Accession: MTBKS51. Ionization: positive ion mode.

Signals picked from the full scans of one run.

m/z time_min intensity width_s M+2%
270.946 0.73 1.1e2 3 -
411.922 0.73 1.1e2 4 -
110.266 0.73 9.7e1 3 -
680.829 0.73 8.8e1 3 -
682.821 0.73 7.6e1 4 -
110.314 0.73 7.6e1 3 -
151.953 0.73 7.3e1 4 -
314.923 0.73 6.8e1 4 -
450.890 0.73 6.4e1 3 -
238.887 0.73 6.2e1 3 -
466.869 0.73 5.9e1 3 -
129.026 0.73 5.4e1 4 -
130.020 0.73 4.8e1 3 -
422.870 0.73 4.4e1 3 -
284.929 0.73 4.4e1 2 -
224.910 0.74 8.7e1 4 -
100.026 0.74 7.9e1 5 -
105.966 0.74 4.6e1 3 -
424.871 0.74 4.5e1 4 -
115.992 0.74 3.9e1 4 -
546.727 0.80 1.1e2 3 -
1050.445 0.80 1.1e2 2 -
1160.391 0.80 1.0e2 2 -
222.032 0.82 1.3e2 2 -
376.797 0.84 8.3e1 3 -
104.357 0.85 9.6e1 2 -
104.403 0.85 6.8e1 2 -
131.056 0.85 6.5e1 4 -
120.067 0.85 5.3e1 4 -
102.055 0.86 9.8e1 4 -
252.976 0.86 6.1e1 3 -
149.068 0.86 4.4e1 4 -
642.976 0.86 4.2e1 2 -
605.024 0.87 4.6e1 4 -
564.213 0.89 9.1e1 2 -
379.067 0.90 4.3e1 5 -
191.105 0.90 9.5e1 2 -
304.157 0.90 4.1e1 4 -
885.224 0.91 1.2e2 2 -
263.088 0.91 9.8e1 5 -
